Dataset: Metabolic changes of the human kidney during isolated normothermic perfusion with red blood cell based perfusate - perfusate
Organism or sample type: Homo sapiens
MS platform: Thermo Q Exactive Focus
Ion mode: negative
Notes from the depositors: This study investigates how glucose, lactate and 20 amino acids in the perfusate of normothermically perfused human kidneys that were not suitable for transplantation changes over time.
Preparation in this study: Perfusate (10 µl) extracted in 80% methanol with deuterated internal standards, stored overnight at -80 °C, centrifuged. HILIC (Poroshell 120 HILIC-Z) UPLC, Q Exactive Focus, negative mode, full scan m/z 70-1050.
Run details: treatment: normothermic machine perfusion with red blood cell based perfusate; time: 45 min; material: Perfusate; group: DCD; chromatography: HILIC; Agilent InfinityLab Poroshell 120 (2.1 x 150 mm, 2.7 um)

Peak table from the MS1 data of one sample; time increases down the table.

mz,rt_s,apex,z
160.044,221,2.1e5,-
134.852,221,4.4e4,-
228.804,221,4.4e4,-
202.108,221,8.5e4,-
131.035,222,2.1e5,-
234.803,222,5.0e4,-
167.048,222,1.1e5,-
214.022,222,6.9e4,-
439.970,222,6.0e4,-
266.804,222,4.3e4,-
232.802,223,3.8e4,-
134.936,223,4.8e4,-
112.083,223,4.1e4,-
333.040,223,2.2e5,1
210.842,223,6.4e4,-
208.845,224,5.9e4,-
112.019,224,4.0e4,-
229.119,225,7.1e4,-
236.799,225,6.1e4,-
157.976,225,4.4e4,-
335.037,225,2.2e5,1
263.084,225,1.0e5,-
297.064,225,7.0e4,-
380.014,225,1.6e5,-
230.801,226,6.2e4,-
437.973,226,5.3e4,-
231.803,226,4.5e4,-
233.799,226,3.4e4,-
238.802,226,3.2e4,-
189.113,227,5.7e4,-
157.051,228,5.9e4,-
192.034,229,9.4e4,-
382.011,229,1.2e5,-
263.818,229,4.7e4,-
232.802,229,4.4e4,-
188.093,229,3.2e4,-
157.027,230,4.5e4,-
174.023,231,6.7e4,-
112.084,231,3.9e4,-
134.938,231,3.8e4,-
212.839,231,3.6e4,-
177.022,231,4.4e4,-
138.890,232,1.0e5,-
255.823,232,4.9e4,-
126.031,233,5.3e4,-
257.820,233,6.6e4,-
118.970,233,5.5e4,-
259.821,234,6.5e4,-
261.822,235,7.0e4,-
155.866,235,3.9e4,-
258.822,235,5.5e4,-
114.056,236,5.3e4,-
134.853,236,4.7e4,-
157.037,236,4.6e4,-
153.868,236,6.5e4,-
167.837,236,4.3e4,-
119.986,236,4.0e4,-
112.084,236,4.0e4,-
134.938,236,3.8e4,-
151.040,237,4.0e4,-
172.073,239,1.3e5,-
136.899,239,9.0e4,-
113.049,240,1.8e5,-
158.057,241,3.3e4,-
174.887,242,5.9e4,-
110.036,242,4.6e4,-
193.854,243,4.1e4,-
211.977,243,1.5e5,-
112.021,244,4.3e4,-
112.084,244,4.0e4,-
117.056,245,1.7e5,-
134.853,245,3.8e4,-
133.051,246,1.7e5,-
125.024,246,1.9e5,-
177.906,247,7.0e4,-
181.072,247,8.4e4,-
179.903,248,5.1e4,-
124.984,248,3.6e4,-
105.019,248,3.6e4,-
121.944,249,1.7e5,-
214.028,249,1.3e5,-
134.937,250,3.3e4,-
105.019,250,3.5e4,-
432.151,252,8.9e4,-
199.038,252,2.3e5,-
216.025,253,4.6e4,-
407.033,255,5.8e4,-
201.035,256,8.4e4,-
189.861,257,1.1e5,-
191.858,257,8.0e4,-
330.919,257,1.0e5,-
304.079,257,3.3e4,-
134.061,257,3.7e4,-
137.035,259,7.3e4,-
204.925,259,3.3e4,-
167.837,259,3.8e4,-
127.001,260,1.2e5,-
241.047,261,6.0e4,-
210.088,262,1.4e5,-
319.152,262,4.3e4,-
